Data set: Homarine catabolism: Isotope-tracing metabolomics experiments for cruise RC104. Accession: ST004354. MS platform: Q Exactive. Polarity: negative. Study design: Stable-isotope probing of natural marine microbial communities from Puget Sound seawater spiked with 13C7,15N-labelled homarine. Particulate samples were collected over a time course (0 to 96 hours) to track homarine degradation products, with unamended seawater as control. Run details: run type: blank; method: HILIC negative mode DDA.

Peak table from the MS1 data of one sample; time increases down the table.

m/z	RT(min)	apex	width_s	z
166.9513	11.59	1.5e4	16	-
155.9992	11.62	5.3e4	121	-
193.9723	11.62	2.1e4	117	-
145.0607	11.62	1.1e4	13	-
254.9125	11.64	1.9e4	18	-
152.9700	11.64	1.5e4	27	-
61.9839	11.64	1.5e4	34	-
61.0255	11.64	1.5e4	32	-
142.9160	11.66	7.9e4	5	-
92.9270	11.66	6.8e4	8	-
140.9181	11.66	6.6e4	9	-
107.0238	11.66	5.3e4	5	-
95.0237	11.66	4.4e4	7	-
111.0551	11.66	3.9e4	11	-
172.9569	11.66	3.9e4	24	-
103.9188	11.66	3.6e4	8	-
136.8619	11.66	2.8e4	8	-
98.0346	11.66	1.9e4	8	-
152.0455	11.66	1.6e4	13	-
127.0501	11.66	1.4e4	14	-
84.0190	11.66	1.2e4	10	-
123.0187	11.66	1.2e4	18	-
264.9427	11.66	1.1e4	17	-
129.0182	11.66	1.1e4	6	-
194.9692	11.68	1.4e4	61	-
220.9439	11.68	1.4e4	12	-
216.0755	11.68	1.0e4	12	-
233.9339	11.71	2.0e4	8	-
274.9090	11.71	1.9e4	22	-
264.4119	11.71	1.8e4	17	-
239.1396	11.71	1.2e4	20	-
141.0002	11.72	5.9e4	39	-
208.9491	11.72	3.3e4	69	-
250.9217	11.72	1.8e4	22	-
284.2673	11.72	1.8e4	82	-
61.0037	11.72	1.1e4	17	-
211.2790	11.75	4.4e4	11	-
135.9814	11.75	2.7e4	105	-
61.0020	11.75	1.5e4	14	-
211.7861	11.75	1.3e4	24	-
212.3616	11.75	1.1e4	10	-
212.8742	11.77	5.3e4	22	-
160.0506	11.77	1.7e4	12	-
116.0241	11.77	1.7e4	5	-
133.0395	11.77	1.6e4	27	-
92.9743	11.77	1.3e4	32	-
161.0822	11.77	1.3e4	20	-
160.9532	11.79	1.3e4	11	-
175.0616	11.81	3.2e4	20	-
135.0346	11.81	1.2e4	28	-
119.0602	11.81	1.1e4	10	-
257.9470	11.83	1.9e4	74	-
107.0430	11.85	5.5e4	6	-
118.0397	11.85	5.4e4	11	-
131.0351	11.85	5.3e4	17	-
121.0507	11.85	5.3e4	11	-
163.0615	11.85	4.8e4	18	-
171.0666	11.85	4.6e4	14	-
124.0503	11.85	4.3e4	10	-
150.0662	11.85	4.2e4	33	-
133.0507	11.85	4.0e4	19	-
97.0394	11.85	3.1e4	28	-
162.0662	11.85	3.0e4	16	-
149.0458	11.85	2.6e4	12	-
144.0555	11.85	2.3e4	15	-
90.0084	11.85	2.1e4	25	-
146.0349	11.85	1.8e4	27	-
134.0711	11.85	1.5e4	17	-
172.0619	11.85	1.5e4	30	-
290.9221	11.85	1.4e4	11	-
165.0771	11.85	1.2e4	18	-
120.0190	11.85	1.1e4	10	-
148.1120	11.87	4.4e4	195	-
138.0185	11.87	1.7e4	13	-
228.0693	11.87	1.6e4	87	-
123.6932	11.87	1.4e4	23	-
96.9761	11.89	7.4e4	52	-
212.0254	11.89	1.6e4	29	-
271.9003	11.89	1.5e4	50	-
158.9552	11.89	1.5e4	12	-
152.9700	11.89	1.3e4	10	-
212.0170	11.91	3.6e4	44	-
145.0494	11.91	2.6e4	11	-
212.1227	11.91	2.1e4	33	-
118.0034	11.91	1.7e4	54	-
264.9426	11.91	1.5e4	11	-
112.0390	11.91	1.0e4	17	-
141.0002	11.93	7.3e4	13	-
215.0820	11.93	1.6e4	71	-
147.0288	11.93	1.5e4	27	-
160.9483	11.93	1.4e4	32	-
174.8889	11.93	1.2e4	12	-
105.0445	11.96	6.5e4	9	-
341.1086	11.96	3.7e4	12	-
108.0554	11.96	1.6e4	15	-
173.0824	11.96	1.5e4	14	-
157.0107	11.96	1.3e4	24	-
102.9874	11.96	1.2e4	12	-
300.9235	11.97	1.9e4	67	-
157.0000	11.97	1.6e4	87	-
61.0030	11.97	1.2e4	11	-
94.9125	11.97	1.1e4	6	-
280.9051	12.00	1.5e4	19	-
199.1695	12.00	1.3e4	92	-
126.9038	12.00	1.2e4	17	-
273.9251	12.00	1.0e4	6	-
211.2778	12.02	3.9e4	8	-
158.0072	12.06	5.6e4	166	-
130.0497	12.06	1.3e4	34	-
239.1395	12.06	1.1e4	10	-
254.4244	12.06	1.1e4	10	-
74.9965	12.06	1.0e4	12	-
205.1591	12.08	7.7e4	199	-
211.2788	12.08	5.1e4	23	-
104.0339	12.08	2.3e4	14	-
293.1756	12.08	2.0e4	42	-
144.0141	12.08	1.5e4	17	-
233.9336	12.08	1.1e4	11	-
117.0908	12.10	1.5e4	65	-
211.0664	12.10	1.1e4	18	-
138.9132	12.10	1.1e4	10	-
121.0030	12.12	1.3e4	16	-
105.0444	12.14	7.3e4	7	-
130.0398	12.14	6.3e4	9	-
157.0509	12.14	4.9e4	9	-
163.0615	12.14	4.6e4	9	-
107.0237	12.14	4.3e4	11	-
150.0661	12.14	3.8e4	17	-
171.0666	12.14	3.5e4	19	-
162.0662	12.14	3.1e4	8	-
147.0664	12.14	2.5e4	10	-
96.0553	12.14	2.2e4	12	-
108.0553	12.14	2.0e4	6	-
146.0712	12.14	1.7e4	18	-
177.0772	12.14	1.7e4	6	-
254.9124	12.14	1.7e4	29	-
146.0348	12.14	1.6e4	8	-
150.0298	12.14	1.2e4	15	-
123.0551	12.16	5.3e4	10	-
122.0347	12.16	4.7e4	9	-
121.0507	12.16	4.7e4	10	-
211.9115	12.16	4.2e4	41	-
181.0132	12.16	3.8e4	24	-
261.9129	12.16	2.3e4	21	-
137.0344	12.16	2.1e4	13	-
144.0555	12.16	2.1e4	16	-
113.0343	12.16	1.7e4	16	-
220.9158	12.16	1.5e4	9	-
290.9219	12.16	1.4e4	21	-
157.0147	12.18	8.0e4	113	-
82.0285	12.18	6.4e4	10	-
68.0128	12.18	4.2e4	9	-
146.0447	12.18	3.5e4	20	-
274.9215	12.21	1.6e4	11	-
100.9448	12.21	1.3e4	12	-
273.9248	12.21	1.2e4	8	-
199.9562	12.21	1.0e4	15	-
262.9115	12.22	2.0e4	6	-
288.9576	12.22	1.8e4	58	-
245.9134	12.22	1.4e4	15	-
212.2362	12.24	4.0e4	23	-
131.0337	12.24	2.6e4	21	-
143.0339	12.24	1.3e4	20	-
212.1323	12.26	3.1e4	21	-
157.9968	12.26	1.4e4	38	-
191.9747	12.28	7.3e4	189	1
258.9438	12.28	2.3e4	91	-
187.0239	12.28	1.4e4	21	-
212.9272	12.28	1.4e4	16	-
290.9550	12.28	1.2e4	7	-
272.4009	12.28	1.1e4	7	-
110.0346	12.30	5.2e4	8	-
111.0550	12.30	3.5e4	8	-
159.0665	12.30	3.5e4	46	-
121.0394	12.30	3.0e4	5	-
125.0344	12.30	2.7e4	8	-
253.9022	12.30	2.4e4	7	-
149.0457	12.30	2.3e4	16	-
189.0773	12.30	2.0e4	15	-
93.0080	12.30	1.9e4	8	-
173.0823	12.30	1.6e4	24	-
98.0346	12.30	1.5e4	12	-
194.9691	12.30	1.3e4	21	-
233.9339	12.30	1.3e4	10	-
145.0508	12.33	6.6e4	8	-
120.0554	12.33	5.5e4	8	-
68.0128	12.33	4.3e4	17	-
65.0132	12.33	4.0e4	20	-
131.0350	12.33	3.8e4	6	-
134.0711	12.33	1.8e4	5	-
177.0772	12.33	1.6e4	23	-
322.9178	12.33	1.4e4	26	-
296.8971	12.33	1.4e4	11	-
122.9663	12.33	1.4e4	27	-
190.0725	12.33	1.1e4	18	-
110.0428	12.35	1.7e4	12	-
212.8764	12.35	1.5e4	14	-
230.9540	12.35	1.2e4	33	-
160.9531	12.35	1.1e4	28	-
94.9629	12.37	5.0e4	52	-
